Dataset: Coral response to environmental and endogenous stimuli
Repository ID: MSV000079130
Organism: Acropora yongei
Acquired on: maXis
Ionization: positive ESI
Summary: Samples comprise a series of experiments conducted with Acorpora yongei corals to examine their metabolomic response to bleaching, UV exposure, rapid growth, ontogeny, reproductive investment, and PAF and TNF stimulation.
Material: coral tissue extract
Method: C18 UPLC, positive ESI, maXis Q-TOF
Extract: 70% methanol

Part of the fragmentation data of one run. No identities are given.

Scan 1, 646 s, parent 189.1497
m/z 91.0597/16,116.0542/13,117.0684/16,119.0709/10,131.0752/12,134.0958/85,135.0997/18,137.1152/13,138.8968/13,145.0884/13,147.1066/12,148.1139/23,149.1218/100,150.1248/18,157.0800/16,171.0930/5,173.1116/14,174.1198/12,175.1132/6.

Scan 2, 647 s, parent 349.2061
m/z 226.0400/79,291.1498/58,347.1983/100.

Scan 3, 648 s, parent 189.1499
m/z 100.9573/13,117.0677/14,121.0874/10,134.0952/100,135.1039/15,148.1100/13,149.1170/35,150.1238/8,157.0765/10,159.0901/9,159.9203/5,160.0587/6,160.1065/10,162.1275/10,163.1275/12,171.0894/12,172.0878/10,173.1078/20,174.1105/10,175.0901/13,187.1247/13.

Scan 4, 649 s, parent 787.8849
m/z 129.9876/25,194.1146/20,226.9481/100,238.9271/24,242.9257/28,243.9286/17,265.9561/18,294.9429/36,295.9480/21,319.2673/25,379.0551/19,379.9080/19,430.9053/61,442.2032/20,445.9735/19,446.8986/21,447.9045/74,448.9414/23,481.2466/19,498.8943/22,499.9003/20,514.7960/21,514.8807/17,515.8776/25,516.9043/23,582.8728/21,583.8785/54,614.5996/28,673.5464/18,681.8306/19,718.9166/38,719.8240/18,721.5122/18,744.8615/19,771.1277/19,785.4687/21.

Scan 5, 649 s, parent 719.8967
m/z 149.0213/28,158.9650/18,173.0787/17,200.9460/19,200.9674/21,226.9498/100,227.9569/24,237.1401/23,242.9261/58,244.9666/19,256.9748/21,265.9594/21,288.0853/21,310.9302/42,323.1408/16,329.2513/21,336.9259/19,352.9069/20,362.9216/36,378.9214/28,379.9158/20,381.9589/18,389.2669/23,404.9193/18,424.8581/18,430.9140/16,434.9055/16,446.9028/48,530.8487/19,532.8878/16,540.8884/17,593.5139/18,672.7874/23,692.8239/17,699.7453/17,717.5991/22.

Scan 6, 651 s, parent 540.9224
m/z 129.9836/7,133.9938/7,135.0048/11,156.9524/10,158.9635/16,200.9519/100,200.9795/8,201.9540/8,207.9600/9,226.9565/9,239.0788/6,252.9053/7,255.1828/5,265.9619/9,270.9740/6,271.9790/8,277.1365/5,323.1635/7,334.8118/6,337.9801/9,354.2704/8,361.1094/9,366.8960/6,398.8685/8,407.1827/9,420.7879/7,466.8714/4,475.2641/8,496.8189/6,499.3373/5,509.2409/4,537.2816/5,538.3109/4,538.4032/5.

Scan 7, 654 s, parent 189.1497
m/z 106.9093/15,107.0801/15,118.0590/11,119.0667/9,120.0743/15,134.0961/100,134.1210/14,134.1648/5,135.1004/12,136.1129/12,148.1127/17,149.1184/21,158.0967/13,160.1178/16,161.1849/14,171.1141/10,172.1064/17,173.1220/16,174.1206/9,176.1121/15,187.1234/15.

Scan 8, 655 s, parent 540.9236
m/z 97.1007/10,129.9851/18,130.9929/11,135.0030/12,145.9619/9,150.1268/7,158.9668/17,159.9636/10,162.0140/11,200.9509/100,201.0809/5,201.9567/7,202.9819/8,209.0634/7,226.8982/7,226.9507/28,231.0903/11,242.9379/8,243.9405/7,252.8703/10,253.1362/6,265.9623/14,268.9612/6,270.9165/13,270.9722/6,277.1463/8,289.1919/8,311.1453/8,331.0858/9,336.9270/8,430.8409/4,471.3368/7,473.3394/7,489.3326/4,525.8380/7,539.3361/5.

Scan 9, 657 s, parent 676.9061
m/z 134.9976/23,158.9676/18,200.9504/31,219.1087/18,226.9507/61,227.9454/34,229.2724/22,231.0780/14,242.9311/18,265.9587/52,294.9429/16,319.1435/18,336.9269/98,337.3030/13,338.9718/14,339.0451/18,340.8467/15,351.1489/13,362.9249/18,393.3029/19,402.9442/26,404.9116/100,430.9084/16,431.9192/24,447.9016/13,471.9284/17,472.8990/56,474.9405/16,540.8755/17,582.8773/19,583.8681/13,600.5468/17,608.8763/20,617.6686/13,631.1804/16,634.8406/15.

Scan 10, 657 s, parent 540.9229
m/z 109.1094/15,129.9901/16,132.9612/13,135.0092/20,158.9646/15,174.9499/12,184.9779/9,200.9503/100,201.9527/21,202.9618/14,207.8993/6,226.9482/12,227.8793/6,254.2009/13,265.9691/14,270.9885/11,273.2042/5,283.1484/12,315.0008/10,315.0750/10,329.1183/7,336.1782/11,339.1550/14,340.3436/14,386.1797/9,407.1900/14,446.9290/9,498.3408/12,507.2524/6,514.7971/7,514.8422/5,538.4023/12,538.5454/9,539.1922/14.

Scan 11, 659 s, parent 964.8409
m/z 158.9658/14,216.9402/13,226.9506/100,227.9606/14,242.9319/18,244.9256/15,271.8213/16,282.9579/18,294.9323/16,352.9079/22,364.9237/13,401.9425/15,420.8876/22,421.9028/14,421.9314/15,422.8640/13,430.9185/13,461.4129/16,488.8694/16,556.8661/17,558.8519/18,620.9033/12,621.4240/13,622.8181/12,624.8474/20,626.8484/13,634.8763/13,634.9114/16,676.8625/13,692.8342/12,693.8846/13,698.7949/18,744.8617/17,796.8120/13,838.8221/14,932.7779/13.

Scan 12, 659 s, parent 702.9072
m/z 158.9630/12,226.9510/100,227.9526/8,294.9407/17,362.9288/29,363.9284/9,430.9115/8.
